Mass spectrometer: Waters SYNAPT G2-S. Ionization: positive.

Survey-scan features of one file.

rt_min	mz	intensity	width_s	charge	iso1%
0.57	131.075	1.2e2	12	-	-
0.59	222.956	4.2e2	9	-	-
0.59	124.949	3.0e2	9	-	-
0.59	103.948	2.4e2	18	-	-
0.59	172.127	1.8e2	8	-	-
0.59	122.053	1.7e2	21	-	-
0.59	280.869	8.4e1	18	-	-
0.61	223.905	2.9e2	16	-	-
0.61	131.944	2.5e2	14	-	-
0.61	309.938	2.3e2	26	-	-
0.61	136.916	2.0e2	21	-	-
0.61	281.098	2.0e2	14	-	-
0.61	263.863	1.5e2	25	-	-
0.64	156.885	9.5e1	12	-	-
0.68	261.908	1.9e2	6	-	-
0.68	143.953	1.8e2	31	-	-
0.68	309.184	1.5e2	12	-	-
0.68	247.895	1.4e2	12	-	-
0.68	121.965	9.2e1	14	-	-
0.68	313.332	7.9e1	8	-	-
0.70	140.961	3.2e2	9	-	-
0.70	156.956	2.3e2	25	-	-
0.70	143.033	1.2e2	14	-	-
0.70	185.886	1.1e2	11	-	-
0.72	229.138	2.1e2	12	-	-
0.72	140.063	1.5e2	19	-	-
0.72	150.907	1.5e2	12	-	-
0.74	114.964	4.6e2	9	-	-
0.74	171.145	4.5e2	11	-	-
0.74	105.027	3.0e2	10	-	-
0.74	161.090	2.4e2	38	-	-
0.74	296.906	1.8e2	12	-	-
0.74	285.883	1.1e2	12	-	-
0.74	302.079	9.9e1	6	-	-
0.74	384.266	8.4e1	12	-	-
0.76	197.127	3.0e2	9	-	-
0.76	367.268	2.1e2	18	-	-
0.76	217.856	1.7e2	9	-	-
0.76	117.929	1.3e2	14	-	-
0.76	133.920	1.1e2	17	-	-
0.76	182.185	1.0e2	12	-	-
0.78	284.294	4.2e2	16	-	-
0.78	172.974	2.0e2	11	-	-
0.78	161.005	1.9e2	10	-	-
0.80	116.970	4.0e2	17	-	-
0.80	86.946	1.6e2	17	-	-
0.80	219.929	1.6e2	6	-	-
0.80	111.084	1.4e2	12	-	-
0.80	235.167	1.3e2	22	-	-
0.80	186.895	9.8e1	9	-	-
0.82	236.936	2.8e2	14	-	-
0.82	218.925	2.5e2	16	-	-
0.82	307.861	2.3e2	15	-	-
0.82	136.925	2.1e2	12	-	-
0.82	219.054	1.9e2	48	-	-
0.82	183.111	1.6e2	12	-	-
0.82	174.123	1.6e2	14	-	-
0.84	166.953	2.7e2	17	-	-
0.84	130.961	2.6e2	32	-	-
0.89	114.965	3.8e2	6	-	-
0.89	167.912	2.1e2	14	-	-
0.89	92.959	1.6e2	22	-	-
0.89	407.240	1.0e2	12	-	-
0.91	170.972	4.3e2	32	-	-
0.91	190.927	3.8e2	17	-	-
0.91	78.977	2.2e2	39	-	-
0.91	392.822	2.1e2	49	-	-
0.91	204.112	1.8e2	17	-	-
0.91	130.001	1.6e2	14	-	-
0.91	116.022	1.3e2	18	-	-
0.93	154.977	2.4e2	48	-	-
0.93	127.950	2.3e2	10	-	-
0.93	192.142	2.3e2	58	-	-
0.93	93.967	1.6e2	19	-	-
0.93	131.077	1.6e2	12	-	-
0.93	117.927	1.6e2	14	-	-
0.93	317.052	1.4e2	23	-	-
0.93	217.858	1.2e2	13	-	-
0.93	205.928	7.6e1	12	-	-
0.95	161.008	2.1e2	9	-	-
0.95	109.962	1.9e2	26	-	-
0.95	55.928	1.6e2	11	-	-
0.95	279.864	1.6e2	22	-	-
0.95	138.957	1.5e2	14	-	-
0.95	86.012	1.5e2	10	-	-
0.95	245.892	1.2e2	16	-	-
0.97	301.071	1.9e2	13	-	-
0.97	173.073	1.8e2	19	-	-
0.97	173.925	1.2e2	6	-	-
0.97	391.258	1.0e2	17	-	-
0.99	230.890	3.2e2	7	-	-
0.99	223.902	1.2e2	10	-	-
0.99	170.921	9.6e1	9	-	-
1.01	102.006	3.5e2	34	-	-
1.01	134.935	3.3e2	9	-	-
1.01	301.078	3.1e2	11	-	-
1.01	184.880	2.2e2	18	-	-
1.01	197.124	2.0e2	24	-	-
1.01	413.268	1.7e2	17	-	-
1.01	145.029	1.6e2	27	-	-
1.01	150.909	1.3e2	17	-	-
1.01	145.949	1.3e2	18	-	-
1.03	246.857	3.0e2	11	-	-
1.03	184.987	2.2e2	8	-	-
1.03	156.884	1.7e2	11	-	-
1.03	110.969	1.4e2	8	-	-
1.03	70.935	1.2e2	18	-	-
1.08	95.966	4.0e2	18	-	-
1.08	149.017	3.8e2	17	-	-
1.08	125.979	3.6e2	13	-	-
1.08	114.958	3.6e2	13	-	-
1.08	139.957	3.2e2	7	-	-
1.08	201.883	2.9e2	14	-	-
1.08	142.953	2.2e2	19	-	-
1.08	176.980	1.9e2	18	-	-
1.08	281.102	1.9e2	14	-	-
1.08	284.298	1.8e2	13	-	-
1.08	219.932	1.7e2	11	-	-
1.08	198.935	1.6e2	9	-	-
1.08	199.143	1.4e2	16	-	-
1.08	202.889	1.4e2	11	-	-
1.08	190.938	1.2e2	11	-	-
1.11	214.915	4.2e2	9	-	-
1.11	127.971	3.0e2	9	-	-
1.11	166.955	2.8e2	19	-	-
1.11	89.064	1.9e2	18	-	-
1.13	246.860	3.9e2	13	-	-
1.13	140.958	3.2e2	11	-	-
1.13	391.267	1.9e2	17	-	-
1.13	138.981	1.8e2	19	-	-
1.13	429.246	1.7e2	8	-	-
1.13	280.868	1.4e2	14	-	-
1.15	130.002	2.3e2	19	-	-
1.15	222.957	2.2e2	10	-	-
1.15	193.914	1.1e2	12	-	-
1.17	223.905	1.8e2	14	-	-
1.17	214.136	1.6e2	29	-	-
1.17	159.963	1.2e2	13	-	-
1.19	209.925	3.6e2	13	-	-
1.19	301.075	3.2e2	19	1	34
1.19	218.863	2.1e2	25	-	-
1.19	103.949	1.1e2	16	-	-
1.21	193.924	2.5e2	11	-	-
1.21	99.964	1.9e2	7	-	-
1.21	272.881	9.4e1	10	-	-
1.23	312.329	3.8e2	11	-	-
1.23	204.113	3.1e2	8	-	-
1.23	135.076	2.6e2	12	-	-
1.23	368.275	2.5e2	17	-	-
1.23	229.136	2.1e2	10	-	-
1.23	250.952	1.9e2	13	-	-
1.23	383.264	9.8e1	14	-	-
1.26	174.122	1.6e2	16	-	-
1.26	140.982	1.3e2	14	-	-
1.31	122.053	2.0e2	25	-	-
1.31	309.188	1.0e2	10	-	-
1.32	174.948	4.4e2	7	-	-
1.32	129.928	2.3e2	4	-	-
1.32	131.075	1.2e2	10	-	-
1.33	181.104	3.2e2	15	-	-
1.33	113.935	1.2e2	12	-	-
1.36	162.931	1.8e2	47	-	-
1.36	179.060	1.3e2	32	-	-
1.36	97.985	1.1e2	11	-	-
1.38	141.928	1.3e2	13	-	-
1.40	218.864	1.6e2	9	-	-
1.40	309.939	1.4e2	10	-	-
1.40	102.947	9.0e1	10	-	-
1.42	140.997	2.0e2	22	-	-
1.42	232.943	1.6e2	15	-	-
1.44	192.154	4.7e2	16	-	-
1.44	154.985	3.2e2	6	-	-
1.44	102.007	3.1e2	10	-	-
1.44	413.273	2.6e2	20	-	-
1.46	200.143	4.3e2	39	-	-
1.46	150.910	3.1e2	12	-	-
1.46	193.914	8.2e1	16	-	-
1.50	195.908	4.1e2	44	-	-
1.50	161.007	2.8e2	25	-	-
1.50	184.879	2.7e2	14	-	-
1.50	124.950	2.3e2	14	-	-
1.50	93.968	1.7e2	12	-	-
1.50	269.917	1.1e2	11	-	-
1.52	312.325	3.2e2	45	-	-
1.52	156.036	3.2e2	41	-	-
1.52	92.959	2.5e2	11	-	-
1.52	70.935	2.0e2	12	-	-
1.52	223.903	1.8e2	15	-	-
1.52	135.985	1.5e2	24	-	-
1.52	160.958	1.3e2	14	-	-
1.52	158.955	9.6e1	10	-	-
1.54	195.906	4.4e2	20	-	-
1.54	258.883	3.7e2	9	-	-
1.54	301.076	3.0e2	18	-	-
1.54	139.957	2.5e2	17	-	-
1.54	213.886	2.2e2	12	-	-
1.54	208.941	1.8e2	19	-	-
1.54	176.980	1.8e2	12	-	-
1.54	279.860	1.8e2	15	-	-
1.56	209.924	3.4e2	24	-	-
1.56	219.930	2.0e2	34	-	-
1.56	152.974	1.5e2	10	-	-
1.58	190.930	2.8e2	25	-	-
1.58	181.927	2.4e2	7	-	-
1.58	118.079	2.3e2	5	-	-
1.58	161.090	2.3e2	11	-	-
1.58	429.248	1.9e2	11	-	-
1.58	384.272	1.9e2	30	-	-
1.58	126.967	1.7e2	14	-	-
1.58	177.124	1.6e2	16	-	-
1.60	141.977	3.4e2	19	-	-
1.60	138.958	2.1e2	35	-	-
1.60	207.982	2.0e2	17	-	-
1.60	130.961	1.4e2	28	-	-
1.62	114.959	3.4e2	19	-	-
1.62	166.953	2.8e2	12	-	-
1.62	127.950	1.3e2	22	-	-
1.62	302.077	1.2e2	18	-	-
1.64	172.972	2.1e2	12	-	-
1.64	280.872	2.1e2	40	-	-
1.64	295.837	1.6e2	10	-	-
1.66	116.969	2.5e2	9	-	-
1.66	183.958	1.9e2	18	-	-
1.66	114.965	1.8e2	23	-	-
1.66	101.958	1.4e2	37	-	-
1.71	141.930	1.8e2	10	-	-
1.71	140.994	1.7e2	14	-	-
1.71	219.054	9.9e1	6	-	-
1.73	125.980	2.6e2	34	-	-
1.73	199.177	2.2e2	25	-	-
1.73	110.002	2.2e2	32	-	-
1.73	126.981	2.0e2	28	-	-
1.73	190.938	1.5e2	17	-	-
1.73	213.120	1.1e2	9	-	-
1.75	192.945	3.0e2	26	-	-
1.75	131.944	2.9e2	14	-	-
1.77	208.908	1.4e2	6	-	-
1.79	177.943	2.3e2	25	-	-
1.79	383.262	1.7e2	13	-	-
1.79	163.106	1.7e2	30	-	-
1.81	139.956	2.5e2	15	-	-
1.81	98.966	2.3e2	13	-	-
1.83	104.002	3.9e2	22	-	-
1.83	127.973	3.8e2	9	-	-
1.83	197.124	3.0e2	29	-	-
1.83	209.976	1.9e2	10	-	-
1.83	240.893	1.5e2	9	-	-
1.83	131.999	1.4e2	14	-	-
1.83	182.130	1.2e2	28	-	-
1.83	114.978	1.0e2	25	-	-
1.86	284.294	4.1e2	34	-	-
1.86	102.006	3.5e2	16	-	-
1.86	154.976	2.4e2	12	-	-
1.86	172.128	2.4e2	12	-	-
1.86	214.138	2.2e2	33	-	-
1.86	112.949	2.1e2	19	-	-
1.86	168.949	1.5e2	22	-	-
1.86	199.145	1.4e2	18	-	-
1.86	91.047	9.2e1	13	-	-
1.88	284.238	3.0e2	24	-	-
1.88	190.932	2.9e2	9	-	-
1.88	112.965	2.1e2	26	-	-
1.88	109.963	1.7e2	14	-	-
1.88	96.965	1.5e2	16	-	-
1.88	258.884	1.5e2	12	-	-
1.92	184.989	2.8e2	19	-	-
1.92	118.080	1.6e2	10	-	-
1.92	86.946	1.5e2	78	-	-
1.92	176.979	1.3e2	16	-	-
1.92	156.955	1.2e2	12	-	-
1.94	182.959	4.0e2	12	-	-
1.94	140.997	1.9e2	14	-	-
1.94	293.842	1.1e2	12	-	-
1.94	153.107	7.7e1	10	-	-
1.94	291.865	7.2e1	9	-	-
1.96	218.865	1.3e2	36	-	-
1.96	219.055	1.1e2	9	-	-
1.98	94.955	1.5e2	11	-	-
2.00	312.328	3.2e2	17	-	-
2.00	207.981	1.7e2	18	-	-
2.00	217.855	1.4e2	11	-	-
2.05	171.145	3.9e2	18	-	-
2.05	182.188	1.7e2	10	-	-
2.05	158.968	9.9e1	15	-	-
2.07	281.099	2.2e2	16	-	-
2.07	114.977	1.4e2	21	-	-
2.07	328.878	9.6e1	16	-	-
2.09	192.937	2.8e2	6	-	-
2.09	114.961	1.9e2	8	-	-
2.09	246.865	1.5e2	9	-	-
2.09	86.011	1.5e2	16	-	-
2.09	126.980	1.4e2	37	-	-
2.13	219.052	2.4e2	22	-	-
2.13	100.925	2.4e2	47	-	-
2.13	187.123	1.5e2	12	-	-
2.13	78.977	1.3e2	31	-	-
2.13	117.928	9.5e1	10	-	-
2.15	120.005	2.3e2	17	-	-
2.15	96.930	1.3e2	13	-	-
2.17	192.156	4.2e2	36	-	-
2.17	183.108	4.0e2	23	-	-
2.17	182.957	3.9e2	23	-	-
2.17	140.958	3.2e2	29	-	-
2.17	174.144	1.6e2	15	-	-
2.17	187.120	1.6e2	8	-	-
2.17	168.996	1.2e2	13	-	-
2.19	209.977	1.8e2	8	-	-
2.19	213.885	1.4e2	21	-	-
2.19	277.874	1.2e2	9	-	-
2.19	101.943	8.2e1	12	-	-
2.21	214.136	2.1e2	11	-	-
2.21	199.145	2.0e2	19	-	-
2.21	92.960	1.9e2	8	-	-
2.21	118.080	1.1e2	17	-	-
2.21	166.990	1.0e2	6	-	-
2.21	131.946	6.9e1	7	-	-
2.23	158.968	1.6e2	18	-	-
2.25	100.950	3.7e2	5	-	-
2.25	246.860	2.7e2	7	-	-
2.25	284.293	2.6e2	4	-	-
2.25	116.021	1.2e2	25	-	-
2.27	136.916	2.6e2	17	-	-
2.27	138.966	2.4e2	10	-	-
2.27	181.104	2.2e2	15	-	-
2.27	218.922	1.9e2	11	-	-
2.27	293.109	1.7e2	11	-	-
2.27	143.952	1.7e2	23	-	-
2.27	197.911	1.2e2	11	-	-
2.29	133.059	2.5e2	9	-	-
2.29	127.950	1.6e2	25	-	-
2.29	162.934	1.3e2	15	-	-
2.29	181.117	1.0e2	10	-	-
2.29	194.925	1.0e2	15	-	-
2.29	172.982	1.0e2	9	-	-
2.33	209.926	3.2e2	25	-	-
2.33	177.943	2.5e2	11	-	-
2.33	281.099	1.7e2	17	-	-
2.33	182.979	1.4e2	15	-	-
2.33	157.999	1.1e2	18	-	-
2.33	175.914	7.6e1	17	-	-
2.35	312.325	4.4e2	17	-	-
2.35	284.297	3.8e2	17	-	-
2.35	136.925	2.7e2	18	-	-
2.35	229.140	1.8e2	10	-	-
2.35	220.931	1.6e2	18	-	-
2.35	191.914	1.5e2	28	-	-
2.35	112.961	1.4e2	13	-	-
2.35	194.946	9.9e1	9	-	-
2.37	280.870	2.1e2	9	-	-
2.37	172.974	1.2e2	15	-	-
2.39	99.962	3.8e2	10	-	-
2.39	126.965	3.7e2	21	-	-
2.39	195.909	3.5e2	29	-	-
2.39	284.237	2.0e2	27	-	-
2.39	134.937	1.8e2	15	-	-
2.39	159.110	7.5e1	9	-	-
2.41	171.144	4.0e2	11	-	-
2.41	384.269	3.2e2	11	-	-
2.41	413.276	3.2e2	12	-	-
2.41	176.978	2.6e2	13	-	-
2.41	86.011	1.4e2	22	-	-
2.41	131.996	1.1e2	11	-	-
2.41	109.963	1.0e2	11	-	-
2.41	232.943	6.8e1	10	-	-
2.43	193.925	3.6e2	11	-	-
2.43	174.145	2.4e2	6	-	-
2.45	102.005	3.0e2	7	-	-
2.45	282.221	1.4e2	12	-	-
2.48	301.076	3.7e2	18	-	-
2.48	145.030	2.9e2	13	-	-
2.48	131.076	2.0e2	11	-	-
2.50	181.927	3.4e2	11	-	-
2.50	124.949	2.7e2	6	-	-
2.50	279.863	1.4e2	13	-	-
2.53	241.881	2.8e2	8	-	-
2.53	139.958	2.7e2	10	-	-
2.53	136.070	2.6e2	7	-	-
2.53	169.092	1.3e2	7	-	-
2.56	141.929	2.2e2	25	-	-
2.56	219.054	2.2e2	10	-	-
2.56	187.121	1.5e2	10	-	-
2.56	181.105	1.4e2	7	-	-
2.58	116.968	2.7e2	18	-	-
2.58	133.921	2.3e2	16	-	-
2.58	174.144	2.3e2	9	-	-
2.58	142.959	2.1e2	11	-	-
2.58	217.098	7.3e1	17	-	-
2.60	136.925	2.8e2	14	-	-
2.60	156.957	2.4e2	22	-	-
2.60	93.967	1.5e2	6	-	-
2.60	86.946	1.0e2	9	-	-
2.62	140.961	3.1e2	9	-	-
2.62	127.975	2.5e2	6	-	-
2.64	192.945	3.2e2	9	-	-
2.64	126.982	2.8e2	15	-	-
2.64	162.931	2.0e2	20	-	-
2.64	94.957	1.9e2	7	-	-
2.66	368.276	2.1e2	12	-	-
2.66	268.907	1.9e2	36	-	-
2.66	311.200	1.5e2	9	-	-
